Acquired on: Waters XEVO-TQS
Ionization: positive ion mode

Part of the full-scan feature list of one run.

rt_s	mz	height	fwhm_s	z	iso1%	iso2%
105	177.227	4.6e6	51	-	-	-
105	194.645	4.2e6	18	-	-	-
105	143.095	4.2e6	8	-	-	-
105	142.903	3.7e6	10	-	-	-
105	88.277	3.7e6	8	-	-	-
105	74.443	3.6e6	10	-	-	-
105	149.307	3.4e6	12	-	-	-
105	170.695	3.4e6	10	-	-	-
105	117.864	3.2e6	14	-	-	-
107	145.272	1.2e8	96	-	-	-
107	145.336	1.2e8	92	-	-	-
107	147.065	1.0e8	71	-	-	-
107	146.937	1.0e8	90	-	-	-
107	146.745	1.0e8	92	-	-	-
107	147.001	9.9e7	90	-	-	-
107	146.809	9.9e7	90	-	-	-
107	147.194	9.0e7	71	-	-	-
107	147.258	8.9e7	53	-	-	-
107	147.322	8.7e7	20	-	-	-
107	146.489	6.7e7	49	-	-	-
107	147.386	6.2e7	18	-	-	-
107	146.425	4.6e7	45	-	-	-
107	147.514	2.0e7	16	-	-	-
107	146.105	1.7e7	18	-	-	-
107	146.169	1.7e7	20	-	-	-
107	236.331	1.4e7	71	-	-	-
107	238.060	9.9e6	61	-	-	-
107	148.026	9.5e6	22	-	-	-
107	147.898	8.3e6	47	-	-	-
107	237.676	7.0e6	69	-	-	-
107	143.992	5.8e6	8	-	-	-
107	237.612	5.7e6	71	-	-	-
107	73.931	5.6e6	18	-	-	-
107	236.587	4.5e6	12	-	-	-
107	235.115	4.0e6	45	-	-	-
107	113.829	4.0e6	18	-	-	-
107	222.372	3.9e6	39	-	-	-
107	177.099	3.9e6	10	-	-	-
107	87.956	3.8e6	20	-	-	-
107	114.277	3.6e6	14	-	-	-
107	171.400	3.5e6	35	-	-	-
107	295.625	3.4e6	12	-	-	-
107	111.331	3.0e6	22	-	-	-
109	145.400	1.0e8	47	-	-	-
109	147.130	9.8e7	71	-	-	-
109	146.681	9.2e7	90	-	-	-
109	146.617	8.9e7	69	-	-	-
109	145.465	6.9e7	18	-	-	-
109	144.376	4.3e7	20	-	-	-
109	343.967	2.8e7	6	-	-	-
109	344.095	2.7e7	6	-	-	-
109	344.223	2.5e7	6	-	-	-
109	344.159	2.4e7	6	-	-	-
109	343.903	2.4e7	6	-	-	-
109	344.415	2.3e7	6	-	-	-
109	344.351	2.3e7	6	-	-	-
109	344.287	2.2e7	8	-	-	-
109	343.839	2.1e7	6	-	-	-
109	344.031	2.0e7	6	-	-	-
109	146.297	2.0e7	18	-	-	-
109	343.775	1.9e7	8	-	-	-
109	146.233	1.7e7	22	-	-	-
109	145.721	1.7e7	43	-	-	-
109	145.913	1.6e7	77	-	-	-
109	144.248	1.6e7	14	-	-	-
109	145.977	1.6e7	49	-	-	-
109	327.320	1.5e7	6	-	-	-
109	145.657	1.5e7	47	-	-	-
109	327.000	1.5e7	8	-	-	-
109	145.849	1.4e7	49	-	-	-
109	327.256	1.4e7	6	-	-	-
109	327.128	1.4e7	6	-	-	-
109	327.064	1.3e7	10	-	-	-
109	327.192	1.3e7	12	-	-	-
109	327.448	1.3e7	6	-	-	-
109	327.384	1.2e7	8	-	-	-
109	326.936	1.2e7	10	-	-	-
109	326.743	1.2e7	6	-	-	-
109	144.184	1.1e7	18	-	-	-
109	326.807	9.3e6	10	-	-	-
109	326.871	9.2e6	6	-	-	-
109	147.578	8.9e6	22	-	-	-
109	144.056	8.3e6	12	-	-	-
109	147.642	8.1e6	41	-	-	-
109	326.679	7.6e6	14	-	-	-
109	144.120	7.4e6	18	-	-	-
109	147.706	6.9e6	45	-	-	-
109	178.508	6.5e6	29	-	-	-
109	118.056	4.5e6	100	-	-	-
109	122.474	4.5e6	12	-	-	-
109	171.272	4.3e6	31	-	-	-
109	123.371	4.1e6	43	-	-	-
109	131.504	3.9e6	12	-	-	-
111	144.632	1.3e8	110	-	-	-
111	144.568	1.2e8	96	-	-	-
111	147.770	8.2e6	27	-	-	-
111	280.642	7.5e6	63	-	-	-
111	148.090	6.8e6	75	-	-	-
111	73.675	4.4e6	18	-	-	-
111	293.576	4.0e6	33	-	-	-
111	99.612	3.6e6	24	-	-	-
111	111.203	3.6e6	18	-	-	-
111	87.892	3.3e6	22	-	-	-
111	280.834	3.0e6	20	-	-	-
111	194.325	2.9e6	47	-	-	-
113	237.932	7.4e6	51	-	-	-
113	122.603	4.2e6	14	-	-	-
113	281.026	2.7e6	10	-	-	-
115	122.859	4.8e6	39	-	-	-
115	237.100	4.4e6	14	-	-	-
117	388.146	3.8e7	6	-	-	-
117	388.530	2.8e7	8	-	-	-
117	388.594	2.2e7	6	-	-	-
117	371.243	1.4e7	12	-	-	-
117	371.435	1.0e7	10	-	-	-
119	144.824	1.3e8	133	-	-	-
119	145.144	1.3e8	131	-	-	-
121	144.888	1.3e8	133	-	-	-
121	144.696	1.3e8	112	-	-	-
123	145.080	1.3e8	116	-	-	-
123	145.208	1.3e8	108	-	-	-
123	432.132	2.8e7	8	-	-	-
123	233.642	1.9e7	94	-	-	-
123	235.499	1.4e7	100	-	-	-
123	235.371	8.9e6	47	-	-	-
123	235.243	3.9e6	82	-	-	-
125	233.770	2.1e7	88	-	-	-
125	233.962	2.1e7	86	-	-	-
125	235.819	2.0e7	98	-	-	-
125	252.083	4.1e6	20	-	-	-
125	176.843	2.8e6	20	-	-	-
127	234.026	2.0e7	92	-	-	-
127	235.691	2.0e7	92	-	-	-
127	234.218	1.7e7	86	-	-	-
127	174.089	7.3e6	10	-	-	-
127	237.868	6.6e6	96	-	-	-
127	130.095	6.4e6	14	-	-	-
127	130.415	5.5e6	8	-	-	-
127	130.479	5.4e6	10	-	-	-
127	129.903	5.0e6	22	-	-	-
127	130.223	4.6e6	12	-	-	-
127	130.287	4.5e6	8	-	-	-
127	130.351	4.4e6	8	-	-	-
127	138.933	4.0e6	18	-	-	-
129	144.312	2.3e7	16	-	-	-
129	236.139	2.2e7	106	-	-	-
129	236.011	2.2e7	104	-	-	-
129	233.898	2.1e7	94	-	-	-
129	236.075	2.1e7	100	-	-	-
129	207.004	2.0e7	10	-	-	-
129	234.282	1.9e7	65	-	-	-
129	206.876	1.9e7	8	-	-	-
129	233.514	1.8e7	86	-	-	-
129	236.203	1.7e7	100	-	-	-
129	206.940	1.7e7	6	-	-	-
129	144.248	1.6e7	16	-	-	-
129	236.267	1.6e7	92	-	-	-
129	207.260	1.6e7	10	-	-	-
129	207.388	1.6e7	6	-	-	-
129	207.452	1.5e7	6	-	-	-
129	233.450	1.4e7	88	-	-	-
129	144.184	9.8e6	20	-	-	-
129	144.120	8.4e6	16	-	-	-
129	238.252	6.9e6	27	-	-	-
129	129.967	4.5e6	12	-	-	-
129	118.120	4.5e6	27	-	-	-
129	100.445	4.1e6	12	-	-	-
129	130.543	4.1e6	10	-	-	-
129	88.277	3.2e6	16	-	-	-
129	161.218	3.1e6	18	-	-	-
132	476.053	3.1e7	6	-	-	-
132	476.437	2.9e7	6	-	-	-
132	476.309	2.8e7	6	-	-	-
132	475.925	2.5e7	6	-	-	-
132	475.989	2.5e7	6	-	-	-
132	235.883	2.1e7	104	-	-	-
132	476.629	2.0e7	6	-	-	-
132	234.346	1.5e7	57	-	-	-
132	236.972	3.9e6	14	-	-	-
132	178.572	3.6e6	16	-	-	-
132	88.149	3.6e6	12	-	-	-
132	193.876	3.5e6	51	-	-	-
132	114.149	3.3e6	14	-	-	-
134	147.450	3.6e7	20	-	-	-
134	147.962	7.4e6	49	-	-	-
134	143.992	4.2e6	10	-	-	-
134	194.389	4.0e6	39	-	-	-
134	117.992	3.9e6	39	-	-	-
134	178.636	3.8e6	12	-	-	-
134	194.261	3.5e6	18	-	-	-
134	88.085	3.4e6	20	-	-	-
134	149.755	3.3e6	12	-	-	-
134	188.305	3.2e6	14	-	-	-
136	145.529	3.4e7	14	-	-	-
136	146.361	2.4e7	18	-	-	-
136	149.179	1.7e7	8	-	-	-
136	148.859	1.5e7	10	-	-	-
136	148.923	1.5e7	8	-	-	-
136	148.794	1.4e7	10	-	-	-
136	149.307	1.4e7	8	-	-	-
136	148.987	1.4e7	10	-	-	-
136	148.730	1.4e7	8	-	-	-
136	148.666	1.4e7	8	-	-	-
136	149.243	1.3e7	8	-	-	-
136	149.115	1.2e7	10	-	-	-
136	149.371	1.2e7	8	-	-	-
136	149.051	1.2e7	10	-	-	-
136	148.602	1.0e7	10	-	-	-
136	234.410	1.0e7	20	-	-	-
136	148.474	7.5e6	12	-	-	-
136	147.834	7.4e6	49	-	-	-
136	148.346	6.9e6	16	-	-	-
136	234.474	6.4e6	24	-	-	-
136	109.218	6.4e6	10	-	-	-
136	172.104	6.1e6	10	-	-	-
136	74.379	5.5e6	37	-	-	-
136	172.232	5.4e6	8	-	-	-
136	172.360	5.3e6	18	-	-	-
136	149.883	5.2e6	14	-	-	-
136	109.026	5.1e6	10	-	-	-
136	171.912	5.1e6	10	-	-	-
136	171.656	5.0e6	16	-	-	-
136	172.040	4.8e6	12	-	-	-
136	171.848	4.7e6	10	-	-	-
136	172.168	4.7e6	22	-	-	-
136	108.898	4.6e6	22	-	-	-
136	108.706	4.0e6	16	-	-	-
136	74.443	3.9e6	14	-	-	-
136	171.720	3.9e6	8	-	-	-
136	194.069	3.7e6	47	-	-	-
136	216.801	3.7e6	14	-	-	-
136	195.093	3.5e6	35	-	-	-
136	182.222	3.5e6	16	-	-	-
136	117.864	3.5e6	118	-	-	-
136	73.675	3.4e6	16	-	-	-
136	171.528	3.4e6	10	-	-	-
136	87.828	3.3e6	12	-	-	-
136	149.947	3.1e6	12	-	-	-
136	325.143	2.9e6	16	-	-	-
138	520.229	2.9e7	12	-	-	-
138	520.357	2.8e7	6	-	-	-
138	520.293	2.8e7	6	-	-	-
138	520.101	2.7e7	6	-	-	-
138	520.165	2.6e7	6	-	-	-
138	234.090	2.4e7	84	-	-	-
138	520.805	2.1e7	8	-	-	-
138	520.613	1.8e7	6	-	-	-
138	237.804	6.4e6	96	-	-	-
138	148.410	5.9e6	14	-	-	-
138	109.154	5.8e6	16	-	-	-
138	108.962	5.7e6	12	-	-	-
138	217.377	5.5e6	27	-	-	-
138	194.197	5.4e6	31	-	-	-
138	108.834	5.3e6	10	-	-	-
138	109.090	5.3e6	10	-	-	-
138	171.976	5.1e6	16	-	-	-
138	194.133	5.0e6	41	-	-	-
138	172.296	4.6e6	10	-	-	-
138	172.424	4.2e6	12	-	-	-
138	216.737	3.8e6	12	-	-	-
138	216.865	3.7e6	10	-	-	-
138	235.179	3.5e6	24	-	-	-
138	150.075	3.2e6	10	-	-	-
138	182.350	3.1e6	16	-	-	-
138	170.695	3.0e6	18	-	-	-
140	217.057	4.6e6	16	-	-	-
140	217.121	4.5e6	22	-	-	-
140	221.988	3.9e6	39	-	-	-
140	195.157	3.8e6	10	-	-	-
140	217.249	3.7e6	39	-	-	-
140	217.185	3.7e6	12	-	-	-
140	216.993	3.3e6	80	-	-	-
142	233.706	2.2e7	106	-	-	-
142	453.324	2.2e7	12	-	-	-
142	453.388	2.2e7	12	-	-	-
142	453.580	2.2e7	12	-	-	-
142	453.132	2.1e7	12	-	-	-
142	453.260	2.1e7	14	-	-	-
142	234.154	2.1e7	96	-	-	-
142	233.834	2.1e7	86	-	-	-
142	235.627	2.1e7	86	-	-	-
142	235.947	2.1e7	98	-	-	-
142	233.578	2.0e7	86	-	-	-
142	453.196	2.0e7	12	-	-	-
142	452.876	2.0e7	12	-	-	-
142	453.452	1.9e7	10	-	-	-
142	235.563	1.7e7	114	-	-	-
142	453.004	1.6e7	10	-	-	-
142	452.812	1.4e7	16	-	-	-
142	453.773	1.4e7	16	-	-	-
142	453.837	1.4e7	12	-	-	-
142	233.386	8.9e6	94	-	-	-
142	233.322	5.5e6	10	-	-	-
142	235.307	5.4e6	57	-	-	-
142	234.987	4.9e6	65	-	-	-
142	222.180	3.8e6	55	-	-	-
142	216.929	3.8e6	8	-	-	-
142	163.203	3.6e6	16	-	-	-
144	235.755	1.9e7	104	-	-	-
144	235.435	1.2e7	98	-	-	-
144	234.538	5.6e6	43	-	-	-
144	237.548	5.6e6	100	-	-	-
144	324.951	3.2e6	37	-	-	-
144	199.063	2.6e6	12	-	-	-
146	222.692	3.9e6	16	-	-	-
146	222.244	3.1e6	33	-	-	-
148	226.150	7.7e7	6	-	-	-
148	226.342	6.8e7	6	-	-	-
148	226.598	3.7e7	6	-	-	-
148	226.662	3.0e7	8	-	-	-
148	226.726	1.9e7	10	-	-	-
148	226.854	1.8e7	8	-	-	-
148	227.239	1.7e7	12	-	-	-
148	227.046	1.7e7	8	-	-	-
148	226.982	1.6e7	8	-	-	-
148	227.303	1.6e7	8	-	-	-
148	227.110	1.6e7	8	-	-	-
148	226.790	1.5e7	8	-	-	-
148	226.918	1.5e7	8	-	-	-
148	227.367	1.4e7	8	-	-	-
148	227.175	1.3e7	10	-	-	-
148	227.431	1.2e7	10	-	-	-
148	227.495	1.0e7	12	-	-	-
148	227.559	1.0e7	10	-	-	-
148	227.623	7.0e6	16	-	-	-
148	281.282	6.1e6	31	-	-	-
148	181.261	4.6e6	20	-	-	-
148	237.356	4.1e6	80	-	-	-
148	281.218	3.7e6	16	-	-	-
148	222.884	2.9e6	12	-	-	-
148	236.651	2.5e6	20	-	-	-
150	281.090	4.1e6	41	-	-	-
150	324.887	3.9e6	12	-	-	-
150	327.256	2.5e6	16	-	-	-
152	238.316	6.6e6	82	-	-	-
152	278.401	6.1e6	84	-	-	-
152	118.120	4.6e6	49	-	-	-
152	160.898	3.3e6	16	-	-	-
152	236.587	3.3e6	82	-	-	-
154	236.395	1.1e7	18	-	-	-
154	236.459	7.8e6	22	-	-	-
154	118.248	4.8e6	29	-	-	-
154	161.154	4.1e6	39	-	-	-
154	122.410	4.0e6	14	-	-	-
154	237.164	4.0e6	37	-	-	-
154	122.346	3.7e6	27	-	-	-
154	123.243	3.6e6	18	-	-	-
154	121.770	3.6e6	12	-	-	-
154	150.075	3.5e6	12	-	-	-
154	160.962	3.5e6	147	-	-	-
154	161.282	3.5e6	27	-	-	-
154	278.337	3.5e6	24	-	-	-
154	149.883	3.3e6	12	-	-	-
154	234.795	3.2e6	35	-	-	-
154	148.602	2.8e6	12	-	-	-
154	235.179	2.8e6	33	-	-	-
154	222.308	2.8e6	22	-	-	-
154	218.914	2.7e6	22	-	-	-
156	144.248	1.0e7	14	-	-	-
156	73.995	8.0e6	14	-	-	-
156	88.213	5.6e6	16	-	-	-
156	144.056	4.0e6	16	-	-	-
156	326.743	3.9e6	16	-	-	-
156	177.547	3.8e6	37	-	-	-
156	327.064	3.6e6	35	-	-	-
156	161.346	3.5e6	12	-	-	-
156	220.963	2.8e6	16	-	-	-
156	326.871	2.8e6	10	-	-	-
156	88.341	2.8e6	12	-	-	-
156	149.947	2.5e6	16	-	-	-
158	652.241	2.0e7	8	-	-	-
158	74.251	6.8e6	16	-	-	-
158	74.443	5.2e6	8	-	-	-
158	171.464	4.8e6	24	-	-	-
158	161.218	4.4e6	12	-	-	-
158	295.561	4.4e6	16	-	-	-
158	171.400	4.3e6	143	-	-	-
158	143.992	4.0e6	10	-	-	-
158	177.291	4.0e6	22	-	-	-
158	171.528	4.0e6	8	-	-	-
158	88.149	4.0e6	20	-	-	-
158	326.936	3.8e6	14	-	-	-
158	278.273	3.6e6	16	-	-	-
158	326.679	3.6e6	24	-	-	-
158	99.612	3.6e6	27	-	-	-
158	281.346	3.6e6	35	-	-	-
158	118.376	3.5e6	10	-	-	-
158	122.859	3.5e6	37	-	-	-
158	117.928	3.4e6	71	-	-	-
158	100.445	3.2e6	12	-	-	-
158	235.115	3.2e6	22	-	-	-
158	148.666	3.0e6	27	-	-	-
158	322.966	2.9e6	12	-	-	-
158	326.807	2.8e6	20	-	-	-
158	121.578	2.6e6	18	-	-	-
158	182.222	2.5e6	12	-	-	-
160	236.523	5.5e6	20	-	-	-
160	88.277	3.9e6	14	-	-	-
160	170.759	3.9e6	65	-	-	-
160	150.139	3.6e6	29	-	-	-
